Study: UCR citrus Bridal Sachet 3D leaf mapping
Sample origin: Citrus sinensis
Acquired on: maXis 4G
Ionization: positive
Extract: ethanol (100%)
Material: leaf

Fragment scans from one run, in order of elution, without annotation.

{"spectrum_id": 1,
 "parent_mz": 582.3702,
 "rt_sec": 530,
 "peaks": {"405.2130": 6,"433.2043": 9,"447.2287": 9,"448.2175": 5,"489.2698": 6,"535.2717": 100,"536.2771": 58,"537.2759": 13,"580.2620": 7,"582.3737": 95}}

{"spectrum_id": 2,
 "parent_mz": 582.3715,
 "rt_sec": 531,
 "peaks": {"434.2110": 6,"447.2214": 6,"448.2227": 5,"462.2376": 5,"535.2731": 83,"536.2729": 49,"537.2693": 7,"537.3072": 6,"579.2705": 7,"582.3702": 100}}

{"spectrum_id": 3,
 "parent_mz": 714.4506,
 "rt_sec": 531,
 "peaks": {"155.0583": 5,"257.1379": 3,"261.0937": 4,"288.1627": 4,"331.1660": 4,"435.2174": 5,"710.4988": 5,"711.4862": 10,"712.7945": 4,"714.4506": 100}}

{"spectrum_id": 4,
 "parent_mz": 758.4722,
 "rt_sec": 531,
 "peaks": {"173.0217": 5,"199.0940": 11,"259.1154": 7,"347.1877": 5,"479.2283": 6,"523.2821": 6,"685.3744": 5,"754.5201": 7,"755.5090": 7,"758.4784": 100}}

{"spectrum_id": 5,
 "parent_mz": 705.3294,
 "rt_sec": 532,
 "peaks": {"89.0560": 26,"133.0837": 26,"177.1116": 33,"233.1888": 45,"277.2189": 44,"447.2130": 26,"475.2142": 32,"608.2631": 100,"609.2684": 88,"691.4667": 49}}

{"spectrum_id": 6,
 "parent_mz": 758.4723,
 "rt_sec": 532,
 "peaks": {"89.0562": 5,"215.0928": 7,"273.1285": 4,"278.2128": 4,"419.2436": 4,"507.2802": 4,"754.5299": 4,"755.5054": 4,"755.5461": 4,"758.4763": 100}}

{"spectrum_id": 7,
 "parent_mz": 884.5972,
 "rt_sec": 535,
 "peaks": {"121.0642": 15,"133.0828": 24,"135.0759": 13,"177.1113": 12,"233.1952": 22,"277.2239": 30,"278.2144": 11,"531.2654": 12,"821.8746": 12,"884.5943": 100}}

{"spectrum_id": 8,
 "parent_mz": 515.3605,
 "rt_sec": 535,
 "peaks": {"89.0558": 44,"121.0648": 28,"149.0959": 19,"233.1880": 22,"277.2168": 34,"321.2474": 18,"403.2256": 22,"464.2495": 18,"508.8399": 25,"515.3630": 100}}

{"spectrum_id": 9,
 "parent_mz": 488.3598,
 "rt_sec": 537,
 "peaks": {"177.1122": 14,"263.0482": 22,"319.1107": 41,"359.2091": 48,"375.1725": 90,"431.2358": 43,"432.2408": 23,"471.3300": 100,"472.3332": 33,"488.3628": 69}}

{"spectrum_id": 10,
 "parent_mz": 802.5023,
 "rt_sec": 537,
 "peaks": {"83.0471": 7,"89.0560": 7,"145.1180": 7,"277.2202": 7,"347.1685": 8,"359.2135": 6,"662.1766": 7,"782.4740": 9,"799.5629": 7,"802.4963": 100}}

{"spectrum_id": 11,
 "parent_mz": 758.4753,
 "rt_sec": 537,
 "peaks": {"172.0676": 6,"243.1202": 8,"271.1486": 5,"419.2210": 5,"639.3433": 4,"685.3956": 5,"754.5161": 6,"755.4365": 5,"755.5146": 6,"758.4766": 100}}

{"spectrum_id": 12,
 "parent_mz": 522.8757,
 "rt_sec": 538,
 "peaks": {"117.0897": 100,"175.1307": 63,"186.1242": 60,"204.1478": 38,"233.1868": 35,"244.1638": 63,"248.1334": 46,"291.2204": 43,"511.3275": 43,"520.8342": 38}}

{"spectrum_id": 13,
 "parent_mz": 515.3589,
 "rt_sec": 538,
 "peaks": {"121.0633": 25,"133.0860": 50,"165.0900": 26,"186.1310": 31,"221.1416": 22,"233.1904": 23,"265.1677": 26,"277.2151": 30,"403.2315": 36,"515.3635": 100}}

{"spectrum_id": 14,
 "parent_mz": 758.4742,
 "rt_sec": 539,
 "peaks": {"89.0583": 4,"199.0932": 5,"216.0960": 4,"243.1274": 4,"259.1164": 5,"286.9443": 5,"435.3395": 5,"754.5067": 6,"755.5085": 4,"758.4730": 100}}

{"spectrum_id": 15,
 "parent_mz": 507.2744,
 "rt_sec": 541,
 "peaks": {"263.0460": 11,"319.1140": 10,"375.1736": 16,"431.2331": 25,"432.2458": 6,"458.2420": 5,"475.2752": 7,"487.3003": 13,"488.2943": 7,"507.2740": 100}}

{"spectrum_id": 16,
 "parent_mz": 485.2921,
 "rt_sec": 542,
 "peaks": {"89.0546": 39,"121.0611": 27,"133.0827": 42,"133.0972": 41,"165.0883": 31,"319.1093": 49,"359.2104": 44,"375.1695": 48,"431.2376": 45,"471.3318": 100}}

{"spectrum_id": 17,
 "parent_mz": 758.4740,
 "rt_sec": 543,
 "peaks": {"134.0881": 8,"171.0634": 5,"175.1353": 7,"233.1735": 5,"271.1507": 7,"287.1470": 11,"288.1476": 7,"419.2313": 5,"754.5246": 5,"758.4748": 100}}

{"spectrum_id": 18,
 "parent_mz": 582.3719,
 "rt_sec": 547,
 "peaks": {"127.0372": 3,"140.9157": 3,"171.0564": 4,"188.0614": 3,"243.1202": 3,"315.0172": 3,"447.0947": 3,"509.2678": 3,"579.4209": 6,"582.3739": 100}}

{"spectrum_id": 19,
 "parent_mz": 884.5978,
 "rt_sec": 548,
 "peaks": {"89.0549": 7,"175.0933": 7,"233.1976": 9,"275.2311": 7,"277.2216": 6,"378.9717": 10,"463.2739": 7,"867.5782": 11,"882.5757": 7,"884.6052": 100}}

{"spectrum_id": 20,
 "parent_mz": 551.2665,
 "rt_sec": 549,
 "peaks": {"421.2300": 3,"433.2421": 4,"435.2258": 4,"449.2323": 4,"460.2248": 5,"461.2317": 7,"521.2507": 4,"533.2618": 4,"549.2539": 43,"551.2666": 100}}

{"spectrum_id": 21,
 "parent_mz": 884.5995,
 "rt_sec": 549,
 "peaks": {"121.0636": 10,"177.1190": 7,"233.1945": 11,"234.1940": 11,"309.2023": 8,"479.1499": 7,"547.8984": 9,"568.3920": 7,"867.5615": 15,"884.5990": 100}}

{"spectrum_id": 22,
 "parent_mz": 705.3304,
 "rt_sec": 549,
 "peaks": {"89.0587": 23,"133.0808": 41,"147.0812": 22,"177.1116": 28,"233.1912": 64,"277.2169": 60,"535.2411": 22,"608.2665": 100,"609.2699": 57,"691.4600": 80}}

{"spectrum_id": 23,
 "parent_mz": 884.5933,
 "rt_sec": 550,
 "peaks": {"89.0550": 19,"133.0804": 22,"233.1918": 14,"243.1148": 10,"301.1587": 10,"353.2663": 10,"867.5794": 10,"868.5842": 10,"869.5679": 12,"884.5945": 100}}

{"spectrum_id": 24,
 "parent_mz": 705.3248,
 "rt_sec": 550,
 "peaks": {"89.0556": 41,"121.0634": 44,"133.0848": 61,"177.1118": 50,"233.1911": 56,"277.2186": 76,"475.2107": 49,"608.2681": 100,"691.4672": 92,"692.4709": 43}}

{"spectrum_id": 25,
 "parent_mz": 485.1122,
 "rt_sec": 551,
 "peaks": {"121.0638": 8,"133.0839": 9,"165.0876": 6,"225.0460": 6,"277.2204": 10,"299.0805": 9,"359.2057": 17,"471.3357": 47,"472.3440": 5,"485.1156": 100}}

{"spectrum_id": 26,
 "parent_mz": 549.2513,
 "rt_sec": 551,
 "peaks": {"373.0224": 11,"382.1730": 14,"405.2051": 12,"433.2041": 17,"447.1864": 11,"501.0782": 12,"521.2574": 11,"522.2609": 16,"535.2451": 12,"549.2496": 100}}

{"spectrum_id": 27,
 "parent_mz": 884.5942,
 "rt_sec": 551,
 "peaks": {"87.0416": 18,"133.0825": 14,"233.1916": 30,"275.1729": 10,"446.8942": 12,"506.5037": 14,"510.9167": 11,"622.0920": 10,"867.5479": 10,"884.5854": 100}}

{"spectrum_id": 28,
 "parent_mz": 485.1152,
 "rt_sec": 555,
 "peaks": {"133.0798": 4,"223.0657": 6,"225.0535": 4,"227.0403": 5,"233.2000": 4,"277.2293": 5,"299.0760": 4,"359.2137": 8,"471.3355": 27,"485.1158": 100}}

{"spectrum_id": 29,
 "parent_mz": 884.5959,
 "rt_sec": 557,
 "peaks": {"89.0551": 19,"133.0852": 15,"147.0432": 9,"147.0809": 14,"175.0948": 11,"266.9041": 10,"529.3239": 10,"546.8851": 10,"867.5793": 14,"884.5874": 100}}

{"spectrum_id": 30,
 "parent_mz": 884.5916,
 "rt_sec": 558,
 "peaks": {"89.0536": 32,"133.0834": 17,"223.1528": 11,"233.1983": 16,"277.1625": 11,"590.8234": 11,"639.3443": 12,"745.4483": 11,"882.6134": 23,"884.5856": 100}}

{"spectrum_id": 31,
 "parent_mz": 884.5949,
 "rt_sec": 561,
 "peaks": {"89.0562": 21,"115.0341": 15,"133.0832": 23,"177.1120": 19,"233.1963": 23,"277.2098": 19,"420.2419": 12,"867.5517": 13,"868.5632": 15,"884.5946": 100}}

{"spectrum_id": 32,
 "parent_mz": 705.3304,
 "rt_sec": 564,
 "peaks": {"89.0570": 20,"133.0853": 16,"233.1903": 26,"277.2165": 13,"475.2127": 17,"535.2337": 12,"536.2417": 11,"608.2651": 100,"609.2687": 42,"691.4602": 18}}

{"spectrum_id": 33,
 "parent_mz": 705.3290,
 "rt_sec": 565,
 "peaks": {"121.0625": 15,"133.0793": 23,"165.0866": 14,"177.1119": 15,"233.1916": 32,"277.2125": 20,"535.2289": 25,"608.2634": 100,"609.2686": 44,"691.4798": 30}}

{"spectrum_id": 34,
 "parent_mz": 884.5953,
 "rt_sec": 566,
 "peaks": {"89.0512": 12,"133.0826": 24,"147.0801": 16,"233.1905": 19,"271.1525": 12,"277.2156": 15,"655.3710": 13,"868.5621": 16,"881.6199": 27,"884.5969": 100}}

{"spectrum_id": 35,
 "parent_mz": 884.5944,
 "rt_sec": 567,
 "peaks": {"89.0594": 16,"133.0812": 20,"233.1912": 17,"277.2147": 13,"867.5742": 12,"868.5810": 9,"881.6080": 22,"882.4973": 10,"882.6088": 15,"884.5959": 100}}

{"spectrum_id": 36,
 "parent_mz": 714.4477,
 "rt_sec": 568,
 "peaks": {"133.0807": 3,"171.0582": 3,"271.1474": 3,"375.1995": 4,"391.1903": 4,"699.5297": 4,"711.4426": 4,"711.4962": 4,"711.5319": 3,"714.4495": 100}}

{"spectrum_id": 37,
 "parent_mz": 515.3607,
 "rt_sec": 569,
 "peaks": {"89.0566": 18,"133.0860": 66,"177.1122": 15,"233.1918": 42,"271.1564": 12,"277.2201": 33,"359.2118": 14,"403.2327": 28,"404.2349": 16,"515.3617": 100}}

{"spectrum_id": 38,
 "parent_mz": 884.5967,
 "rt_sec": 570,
 "peaks": {"89.0572": 17,"97.0989": 10,"133.0801": 15,"177.1259": 14,"233.1836": 18,"538.7624": 9,"619.8264": 9,"627.4766": 11,"868.5609": 17,"884.5966": 100}}

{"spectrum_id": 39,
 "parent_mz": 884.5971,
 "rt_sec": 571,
 "peaks": {"75.0365": 10,"87.0386": 10,"121.0607": 11,"133.0831": 9,"135.0812": 10,"177.1200": 17,"233.1862": 14,"277.2261": 17,"321.2691": 10,"884.5963": 100}}

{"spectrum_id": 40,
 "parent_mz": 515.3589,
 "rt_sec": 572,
 "peaks": {"89.0556": 17,"121.0636": 23,"133.0847": 21,"233.1901": 18,"315.1801": 22,"403.2322": 69,"404.2357": 17,"508.8564": 23,"511.3253": 21,"515.3625": 100}}

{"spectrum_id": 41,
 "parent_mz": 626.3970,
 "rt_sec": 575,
 "peaks": {"95.0801": 3,"128.9519": 2,"199.0940": 4,"287.1479": 7,"391.1917": 3,"402.1254": 3,"500.3893": 3,"521.2850": 3,"623.4454": 5,"626.3964": 100}}

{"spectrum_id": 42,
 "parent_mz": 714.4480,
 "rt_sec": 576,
 "peaks": {"171.0642": 3,"172.0702": 2,"173.0468": 3,"246.1091": 4,"641.3640": 5,"693.4636": 3,"710.4932": 4,"711.5055": 4,"712.5273": 2,"714.4493": 100}}

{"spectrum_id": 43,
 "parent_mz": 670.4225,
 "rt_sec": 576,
 "peaks": {"199.0991": 3,"220.9512": 2,"229.0117": 2,"271.1563": 4,"303.1427": 2,"317.1828": 2,"331.1741": 4,"621.9576": 3,"667.4767": 6,"670.4236": 100}}

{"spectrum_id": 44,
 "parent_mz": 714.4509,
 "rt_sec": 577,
 "peaks": {"200.0974": 3,"215.0873": 3,"287.1628": 3,"303.1393": 3,"375.1973": 3,"463.2561": 6,"641.3450": 5,"693.4708": 3,"711.4820": 4,"714.4503": 100}}

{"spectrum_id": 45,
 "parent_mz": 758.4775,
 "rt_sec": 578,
 "peaks": {"133.0865": 5,"171.0659": 4,"227.1241": 8,"232.0936": 4,"507.2850": 5,"508.2848": 4,"685.3788": 7,"754.5206": 4,"756.4763": 4,"758.4734": 100}}

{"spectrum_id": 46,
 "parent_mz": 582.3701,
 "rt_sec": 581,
 "peaks": {"171.0547": 4,"237.0139": 3,"249.1061": 4,"254.1517": 4,"331.1738": 3,"469.2392": 5,"509.2778": 6,"556.7162": 3,"579.4155": 5,"582.3704": 100}}

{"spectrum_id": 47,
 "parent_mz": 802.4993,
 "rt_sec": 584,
 "peaks": {"185.0844": 5,"324.7115": 5,"375.2032": 7,"551.3165": 6,"567.2891": 5,"669.4254": 7,"798.5363": 16,"799.5483": 12,"800.4597": 5,"802.5056": 100}}

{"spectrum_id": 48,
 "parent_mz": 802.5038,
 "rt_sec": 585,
 "peaks": {"133.0880": 8,"243.1211": 5,"277.2167": 5,"287.1469": 7,"463.2503": 4,"567.3015": 5,"731.4245": 5,"799.5488": 5,"800.6206": 5,"802.5043": 100}}

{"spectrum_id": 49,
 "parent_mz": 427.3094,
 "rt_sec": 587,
 "peaks": {"76.0374": 6,"93.0648": 5,"117.0690": 6,"133.0842": 5,"165.0901": 20,"283.8729": 5,"315.1878": 43,"394.1612": 7,"425.2885": 100,"427.3044": 9}}

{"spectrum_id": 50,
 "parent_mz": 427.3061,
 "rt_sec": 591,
 "peaks": {"80.9492": 15,"89.0619": 16,"120.0854": 14,"165.0920": 19,"254.1479": 12,"277.2112": 22,"315.1840": 52,"338.9307": 13,"425.2891": 100,"427.3102": 58}}

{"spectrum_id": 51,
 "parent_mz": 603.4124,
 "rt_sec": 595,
 "peaks": {"89.0529": 25,"133.0848": 29,"177.1099": 36,"233.1965": 19,"277.2185": 52,"491.2862": 27,"492.2836": 19,"559.3771": 23,"601.8719": 24,"603.4147": 100}}

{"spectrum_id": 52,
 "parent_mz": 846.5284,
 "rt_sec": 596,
 "peaks": {"131.0711": 7,"133.0864": 6,"209.1167": 6,"233.1864": 10,"479.2383": 8,"561.2371": 8,"825.5661": 11,"842.5767": 12,"843.5540": 10,"846.5261": 100}}

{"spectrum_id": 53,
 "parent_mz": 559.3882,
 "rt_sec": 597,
 "peaks": {"89.0531": 24,"133.0859": 56,"233.1946": 49,"265.1657": 29,"277.2183": 21,"278.2113": 20,"447.2613": 30,"448.2537": 25,"472.3387": 20,"559.3882": 100}}

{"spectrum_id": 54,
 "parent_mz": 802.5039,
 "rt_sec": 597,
 "peaks": {"262.1042": 4,"263.1396": 4,"271.1565": 4,"313.2813": 6,"419.2192": 4,"463.2960": 5,"650.7311": 4,"730.3996": 4,"798.5430": 12,"802.4998": 100}}

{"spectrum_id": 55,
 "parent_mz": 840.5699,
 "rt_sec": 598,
 "peaks": {"89.0558": 16,"121.0655": 6,"133.0818": 10,"233.1923": 20,"234.1951": 5,"277.2263": 9,"278.2248": 6,"823.5085": 6,"823.5490": 7,"840.5698": 100}}

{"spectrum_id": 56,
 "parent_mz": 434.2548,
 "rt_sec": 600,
 "peaks": {"102.0639": 14,"108.0834": 13,"121.0599": 20,"175.0949": 12,"254.1386": 18,"331.2207": 17,"341.2109": 18,"407.2034": 13,"415.2577": 20,"434.2582": 100}}

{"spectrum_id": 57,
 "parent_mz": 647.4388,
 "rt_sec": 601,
 "peaks": {"121.0619": 36,"133.0826": 52,"165.0937": 33,"177.1056": 60,"191.1080": 28,"277.2168": 32,"490.7565": 34,"519.3589": 29,"523.4029": 30,"647.4465": 100}}

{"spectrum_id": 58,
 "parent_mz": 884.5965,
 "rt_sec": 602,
 "peaks": {"89.0560": 9,"117.0903": 7,"124.9921": 6,"233.1903": 25,"277.2126": 11,"277.2372": 9,"629.4219": 7,"642.7355": 6,"704.0746": 7,"884.5974": 100}}

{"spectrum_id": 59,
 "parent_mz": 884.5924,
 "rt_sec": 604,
 "peaks": {"89.0558": 10,"121.0625": 10,"133.0851": 10,"134.0926": 8,"233.2045": 9,"277.2200": 17,"746.1024": 8,"817.4583": 7,"867.5691": 17,"884.5912": 100}}

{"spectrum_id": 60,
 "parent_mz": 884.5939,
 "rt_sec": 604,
 "peaks": {"133.0841": 5,"134.0211": 4,"177.1065": 7,"233.1905": 20,"277.2164": 6,"381.2468": 6,"867.4940": 5,"867.5740": 5,"868.5494": 6,"884.5933": 100}}

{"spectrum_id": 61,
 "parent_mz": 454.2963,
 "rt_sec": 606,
 "peaks": {"89.0559": 63,"133.0824": 74,"149.0860": 63,"171.0622": 81,"221.1439": 55,"228.1332": 55,"277.2178": 61,"355.0700": 53,"451.3032": 84,"452.2889": 100}}

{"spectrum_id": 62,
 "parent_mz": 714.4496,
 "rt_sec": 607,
 "peaks": {"133.0848": 4,"215.0873": 6,"227.1293": 4,"233.1886": 4,"375.2116": 4,"376.2067": 4,"463.2542": 6,"710.4917": 6,"712.4984": 6,"714.4503": 100}}

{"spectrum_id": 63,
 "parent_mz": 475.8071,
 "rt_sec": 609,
 "peaks": {"113.1276": 54,"133.0820": 100,"177.1098": 85,"277.2194": 57,"326.7098": 42,"411.7293": 54,"459.2712": 52,"467.2975": 94,"473.3333": 89,"475.8035": 47}}

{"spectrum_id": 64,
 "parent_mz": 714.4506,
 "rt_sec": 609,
 "peaks": {"171.0592": 7,"215.0912": 4,"227.1248": 3,"271.1529": 4,"375.2032": 4,"463.2551": 3,"479.2481": 4,"711.4973": 9,"712.5090": 4,"714.4493": 100}}

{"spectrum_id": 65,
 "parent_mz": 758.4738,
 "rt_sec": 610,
 "peaks": {"183.0986": 3,"215.0907": 3,"243.1244": 3,"287.1467": 4,"331.1721": 5,"347.1684": 4,"435.2543": 3,"754.5310": 11,"755.5190": 8,"758.4756": 100}}

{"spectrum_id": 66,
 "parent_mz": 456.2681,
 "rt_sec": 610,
 "peaks": {"89.0572": 28,"133.0835": 27,"188.1004": 12,"304.1964": 11,"364.1820": 11,"411.2529": 12,"445.8007": 12,"453.7885": 12,"454.2654": 23,"456.2707": 100}}

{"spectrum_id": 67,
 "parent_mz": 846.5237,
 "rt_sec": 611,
 "peaks": {"89.0561": 6,"261.9316": 7,"315.1542": 7,"479.2527": 7,"773.4191": 12,"807.9583": 8,"842.5595": 23,"842.5896": 21,"843.5742": 18,"846.5232": 100}}

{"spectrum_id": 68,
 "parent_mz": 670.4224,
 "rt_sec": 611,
 "peaks": {"273.1304": 2,"303.1648": 3,"347.1613": 3,"435.2177": 3,"666.4615": 3,"666.4965": 2,"667.4314": 3,"667.4726": 9,"668.4633": 3,"670.4228": 100}}

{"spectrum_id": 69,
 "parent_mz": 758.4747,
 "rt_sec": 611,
 "peaks": {"158.0700": 3,"189.0728": 3,"271.1481": 3,"419.2218": 3,"463.2420": 4,"507.2877": 5,"585.4823": 3,"754.5200": 5,"755.5188": 9,"758.4729": 100}}

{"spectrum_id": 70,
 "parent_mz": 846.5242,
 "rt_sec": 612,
 "peaks": {"115.1069": 7,"149.0563": 7,"175.1414": 6,"195.0718": 7,"260.1317": 6,"675.9875": 6,"807.9952": 17,"842.5099": 6,"842.5746": 14,"846.5327": 100}}

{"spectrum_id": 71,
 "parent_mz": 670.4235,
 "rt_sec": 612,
 "peaks": {"155.0586": 5,"215.0957": 3,"233.1879": 3,"243.1227": 7,"287.1487": 3,"303.1447": 4,"331.1703": 4,"420.2243": 7,"435.2334": 4,"670.4211": 100}}

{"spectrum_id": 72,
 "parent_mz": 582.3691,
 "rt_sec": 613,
 "peaks": {"127.0351": 4,"128.0426": 4,"155.0665": 3,"232.1025": 5,"243.1222": 5,"287.1512": 6,"469.2359": 3,"579.4158": 4,"580.3604": 5,"582.3698": 100}}

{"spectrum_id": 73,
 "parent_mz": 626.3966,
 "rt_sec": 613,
 "peaks": {"155.0683": 5,"185.0737": 2,"188.0652": 2,"215.0884": 3,"287.1488": 4,"513.2800": 2,"623.4189": 2,"623.4535": 5,"624.4542": 3,"626.3950": 100}}

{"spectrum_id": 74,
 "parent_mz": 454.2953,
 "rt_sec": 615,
 "peaks": {"121.0617": 41,"147.0800": 34,"166.0909": 47,"209.1177": 34,"277.2137": 39,"282.1808": 35,"342.1960": 41,"348.2232": 36,"389.2256": 76,"451.2972": 100}}

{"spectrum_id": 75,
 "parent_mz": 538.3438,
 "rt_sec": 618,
 "peaks": {"223.0633": 18,"225.0449": 26,"285.0072": 21,"299.0626": 28,"300.0674": 10,"355.0701": 46,"371.1017": 29,"373.1025": 11,"535.2764": 16,"538.3441": 100}}

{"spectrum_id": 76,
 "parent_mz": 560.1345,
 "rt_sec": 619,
 "peaks": {"133.0838": 6,"223.0647": 9,"225.0573": 10,"277.2166": 8,"285.0266": 6,"301.0629": 9,"358.0706": 9,"373.1023": 7,"374.0972": 7,"560.1337": 100}}

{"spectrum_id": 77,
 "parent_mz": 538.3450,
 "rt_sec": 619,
 "peaks": {"223.0630": 43,"225.0444": 37,"285.0125": 28,"299.0614": 36,"355.0727": 64,"356.0705": 18,"371.1027": 68,"372.1051": 25,"373.0932": 14,"538.3428": 100}}

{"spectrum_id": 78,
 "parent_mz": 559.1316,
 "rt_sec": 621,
 "peaks": {"89.0547": 10,"223.0616": 6,"225.0691": 8,"227.0403": 8,"371.1026": 7,"372.1059": 7,"373.1040": 13,"374.1014": 9,"447.2676": 10,"559.1315": 100}}

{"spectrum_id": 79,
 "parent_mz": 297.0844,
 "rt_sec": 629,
 "peaks": {"223.0273": 25,"225.0455": 56,"227.0192": 34,"229.0070": 23,"248.9858": 25,"265.0234": 27,"266.9966": 84,"281.0538": 55,"283.0299": 100,"284.0329": 39}}

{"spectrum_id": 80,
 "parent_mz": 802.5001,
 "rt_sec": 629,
 "peaks": {"183.1044": 3,"199.0941": 4,"258.1351": 3,"287.1464": 5,"568.3012": 6,"729.4130": 5,"798.5001": 4,"798.5558": 16,"799.5459": 10,"802.4995": 100}}

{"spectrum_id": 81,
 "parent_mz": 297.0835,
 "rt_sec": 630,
 "peaks": {"184.0582": 7,"209.0102": 7,"225.0455": 38,"226.0518": 8,"265.0211": 10,"267.0008": 28,"268.0019": 9,"281.0497": 32,"283.0338": 100,"284.0347": 14}}

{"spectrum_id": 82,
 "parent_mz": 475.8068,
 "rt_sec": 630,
 "peaks": {"89.0532": 80,"121.0635": 49,"133.0799": 100,"144.0729": 47,"177.1122": 44,"210.1183": 49,"408.7460": 49,"409.2490": 92,"411.7294": 46,"459.2701": 42}}

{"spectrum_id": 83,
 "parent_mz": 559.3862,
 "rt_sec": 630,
 "peaks": {"89.0570": 25,"121.0604": 35,"133.0818": 28,"177.1128": 20,"221.1460": 21,"233.1735": 30,"277.2209": 39,"447.2599": 24,"448.2596": 18,"559.3914": 100}}

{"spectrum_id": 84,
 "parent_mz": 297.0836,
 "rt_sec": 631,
 "peaks": {"164.1459": 20,"207.0347": 27,"209.0122": 46,"225.0397": 54,"231.0080": 27,"249.0596": 24,"265.0267": 23,"266.9999": 48,"281.0572": 100,"283.0321": 96}}

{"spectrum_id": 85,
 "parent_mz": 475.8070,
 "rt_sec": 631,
 "peaks": {"113.1284": 50,"133.0829": 100,"177.1105": 65,"233.1892": 54,"277.2267": 36,"304.1948": 48,"409.2490": 35,"411.7240": 57,"451.2308": 47,"467.2971": 44}}

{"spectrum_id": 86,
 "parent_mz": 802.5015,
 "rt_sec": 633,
 "peaks": {"133.0792": 3,"234.1909": 5,"277.2222": 5,"288.1528": 4,"375.1971": 4,"419.2292": 3,"730.4005": 4,"798.5488": 20,"799.5543": 11,"802.4996": 100}}

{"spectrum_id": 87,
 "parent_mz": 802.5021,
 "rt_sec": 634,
 "peaks": {"89.0572": 4,"257.1333": 4,"288.1495": 4,"463.2497": 6,"567.3029": 6,"781.5414": 5,"798.5469": 12,"799.5454": 7,"800.5777": 4,"802.5011": 100}}

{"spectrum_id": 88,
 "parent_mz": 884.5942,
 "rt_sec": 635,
 "peaks": {"89.0574": 10,"163.1100": 7,"177.1118": 7,"233.1897": 24,"256.9494": 7,"275.2029": 8,"277.2146": 22,"753.3382": 6,"867.5849": 6,"884.5985": 100}}

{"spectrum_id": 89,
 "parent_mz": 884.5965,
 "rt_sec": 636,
 "peaks": {"121.0634": 7,"133.0842": 8,"165.0853": 10,"177.1258": 9,"277.2158": 9,"314.2790": 8,"349.2417": 6,"867.5715": 14,"868.5986": 6,"884.5960": 100}}

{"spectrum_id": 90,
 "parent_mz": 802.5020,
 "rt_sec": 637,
 "peaks": {"199.0980": 4,"277.2190": 8,"287.1443": 6,"315.2207": 4,"435.2286": 4,"523.2729": 4,"729.4097": 4,"798.5422": 9,"799.5470": 8,"802.4997": 100}}

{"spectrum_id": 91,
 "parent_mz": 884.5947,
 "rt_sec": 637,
 "peaks": {"89.0563": 10,"131.0879": 9,"133.0833": 20,"147.0782": 9,"233.1923": 19,"277.2164": 11,"313.2758": 10,"867.5527": 11,"868.5647": 8,"884.5945": 100}}

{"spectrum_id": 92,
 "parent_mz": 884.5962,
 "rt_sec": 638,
 "peaks": {"87.0403": 12,"89.0537": 6,"121.0616": 8,"133.0839": 14,"177.1092": 7,"233.1881": 15,"277.2110": 7,"313.2771": 5,"714.4495": 6,"884.5923": 100}}

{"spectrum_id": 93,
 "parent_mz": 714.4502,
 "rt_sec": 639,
 "peaks": {"155.0689": 2,"227.1292": 2,"287.1456": 5,"375.2068": 3,"641.3514": 3,"694.4637": 2,"710.5057": 2,"711.3390": 2,"711.4874": 3,"714.4503": 100}}

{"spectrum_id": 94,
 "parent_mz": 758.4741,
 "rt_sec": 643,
 "peaks": {"155.0662": 2,"215.0908": 2,"232.0899": 3,"419.2326": 2,"737.4984": 3,"754.5250": 10,"754.5966": 3,"755.4351": 6,"755.5067": 4,"758.4772": 100}}

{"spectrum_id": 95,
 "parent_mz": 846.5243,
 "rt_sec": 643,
 "peaks": {"87.0407": 10,"97.0956": 5,"133.0815": 9,"267.9078": 5,"774.4633": 5,"808.0074": 8,"825.5479": 6,"842.5670": 32,"843.5091": 6,"846.5307": 100}}

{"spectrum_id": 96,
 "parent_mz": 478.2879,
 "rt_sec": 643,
 "peaks": {"89.0584": 40,"133.0895": 11,"188.1050": 12,"276.1516": 12,"411.7433": 19,"451.2336": 14,"463.3987": 25,"476.3110": 23,"476.3862": 15,"478.2897": 100}}

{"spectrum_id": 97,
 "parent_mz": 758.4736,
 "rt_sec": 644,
 "peaks": {"185.0727": 2,"202.0764": 3,"233.2084": 2,"271.1481": 2,"287.1414": 3,"419.2247": 3,"507.2803": 4,"754.5340": 4,"755.5044": 2,"758.4738": 100}}

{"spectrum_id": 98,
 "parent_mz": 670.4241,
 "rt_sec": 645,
 "peaks": {"155.0709": 3,"186.1216": 3,"199.0895": 3,"331.2253": 3,"347.1712": 3,"419.2324": 4,"597.3221": 3,"666.4861": 3,"667.4656": 4,"670.4233": 100}}

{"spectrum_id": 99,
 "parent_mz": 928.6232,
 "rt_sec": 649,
 "peaks": {"165.0870": 19,"207.1006": 15,"233.1924": 15,"277.2214": 15,"393.9601": 14,"603.5479": 17,"663.4771": 14,"911.6011": 14,"924.0162": 14,"928.6199": 100}}

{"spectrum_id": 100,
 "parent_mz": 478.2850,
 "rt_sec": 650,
 "peaks": {"133.0887": 17,"210.1180": 12,"242.8499": 13,"277.2055": 13,"277.2279": 18,"348.2272": 13,"385.9930": 12,"459.2793": 26,"475.7992": 19,"478.2858": 100}}

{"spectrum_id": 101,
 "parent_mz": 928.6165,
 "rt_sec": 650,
 "peaks": {"121.0625": 21,"133.0849": 14,"235.1319": 13,"277.2169": 18,"321.1554": 15,"789.0234": 14,"911.5988": 15,"924.0616": 17,"924.6461": 29,"928.6185": 100}}

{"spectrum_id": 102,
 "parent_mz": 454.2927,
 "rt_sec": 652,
 "peaks": {"114.1332": 42,"133.0860": 57,"144.0764": 79,"165.0868": 37,"166.0918": 68,"196.1727": 42,"304.7109": 40,"323.1765": 37,"389.7293": 43,"451.2879": 100}}

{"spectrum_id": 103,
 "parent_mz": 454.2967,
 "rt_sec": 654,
 "peaks": {"89.0573": 25,"121.0596": 35,"133.0853": 48,"177.1134": 28,"253.1708": 22,"277.2103": 30,"389.7209": 54,"445.7897": 21,"451.2971": 100,"452.2924": 27}}

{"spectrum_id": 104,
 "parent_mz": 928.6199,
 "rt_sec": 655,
 "peaks": {"177.1145": 12,"233.1849": 13,"256.9581": 13,"275.9225": 12,"604.5173": 14,"757.4821": 24,"801.5004": 22,"845.5345": 16,"924.0150": 20,"928.6212": 100}}

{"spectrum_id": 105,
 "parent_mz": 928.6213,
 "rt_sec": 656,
 "peaks": {"89.0509": 23,"121.0569": 10,"133.0824": 10,"231.1986": 10,"233.1914": 17,"277.2153": 23,"361.7602": 11,"757.5176": 14,"923.9988": 12,"928.6175": 100}}

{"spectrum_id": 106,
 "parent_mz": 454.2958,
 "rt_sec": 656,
 "peaks": {"89.0535": 32,"121.0679": 30,"277.2271": 27,"419.2354": 49,"434.7838": 35,"442.7821": 24,"451.2980": 100,"451.3328": 30,"452.3022": 27,"452.7422": 24}}

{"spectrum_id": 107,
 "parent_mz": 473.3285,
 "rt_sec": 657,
 "peaks": {"89.0570": 85,"121.0630": 40,"133.0874": 28,"177.1092": 27,"210.1180": 54,"233.1892": 87,"277.2172": 49,"359.2041": 59,"408.7531": 35,"471.3376": 100}}

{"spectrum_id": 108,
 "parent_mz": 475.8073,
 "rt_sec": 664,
 "peaks": {"89.0555": 100,"133.0834": 46,"177.1155": 28,"210.1233": 28,"232.1341": 25,"277.2137": 35,"411.2316": 30,"411.7323": 28,"418.2969": 26,"459.2929": 25}}

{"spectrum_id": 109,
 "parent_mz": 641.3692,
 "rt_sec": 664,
 "peaks": {"83.0796": 9,"177.1038": 13,"188.1044": 10,"335.3022": 9,"513.2148": 10,"609.1689": 11,"639.2958": 12,"639.3640": 41,"639.4197": 15,"641.3732": 100}}

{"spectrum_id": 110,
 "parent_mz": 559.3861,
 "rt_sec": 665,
 "peaks": {"89.0535": 26,"133.0871": 32,"177.1141": 28,"277.2296": 16,"283.1486": 21,"303.2352": 19,"321.2390": 20,"327.2085": 22,"447.2628": 48,"559.3912": 100}}

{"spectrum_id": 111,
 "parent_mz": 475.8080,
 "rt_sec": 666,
 "peaks": {"89.0555": 100,"113.1296": 52,"121.0627": 42,"133.0840": 56,"233.1892": 49,"408.7529": 40,"411.2319": 92,"459.2782": 55,"464.8172": 71,"467.2982": 80}}

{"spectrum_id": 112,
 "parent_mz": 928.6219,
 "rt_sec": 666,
 "peaks": {"133.0839": 11,"149.0967": 8,"165.0885": 11,"209.1170": 8,"233.1936": 11,"277.2107": 7,"461.9659": 8,"912.6373": 9,"925.0239": 8,"928.6259": 100}}

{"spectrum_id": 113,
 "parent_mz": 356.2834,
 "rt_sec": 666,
 "peaks": {"93.0693": 10,"129.0718": 24,"165.0920": 46,"226.2629": 8,"227.1282": 100,"228.1331": 16,"331.3028": 21,"349.3285": 10,"354.3180": 9,"356.2882": 9}}

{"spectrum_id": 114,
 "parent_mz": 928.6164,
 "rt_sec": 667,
 "peaks": {"89.0550": 14,"125.1259": 9,"133.0810": 36,"233.1892": 23,"277.2100": 11,"460.1277": 8,"782.4659": 9,"911.6000": 12,"912.5897": 14,"928.6182": 100}}

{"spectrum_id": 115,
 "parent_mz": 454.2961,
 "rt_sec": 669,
 "peaks": {"89.0553": 40,"113.0275": 35,"177.1118": 75,"225.0474": 37,"291.1335": 35,"389.2101": 70,"450.2926": 38,"451.2986": 100,"452.3006": 42,"454.2972": 42}}

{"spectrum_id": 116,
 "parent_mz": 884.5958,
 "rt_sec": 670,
 "peaks": {"89.0566": 20,"133.0838": 10,"148.0375": 5,"233.1880": 5,"234.1942": 7,"277.2178": 5,"655.3688": 6,"713.4381": 6,"867.5500": 8,"884.6031": 100}}

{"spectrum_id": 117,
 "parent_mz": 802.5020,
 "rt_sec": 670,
 "peaks": {"127.0382": 4,"234.1928": 4,"287.1566": 5,"315.1816": 3,"479.2399": 4,"551.3063": 4,"798.5599": 15,"799.5491": 7,"800.5541": 5,"802.5040": 100}}

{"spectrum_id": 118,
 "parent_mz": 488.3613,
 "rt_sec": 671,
 "peaks": {"89.0554": 6,"133.0839": 8,"177.1104": 6,"277.2174": 10,"359.2090": 28,"360.2165": 7,"471.3333": 100,"472.3372": 25,"473.3374": 6,"488.3630": 65}}
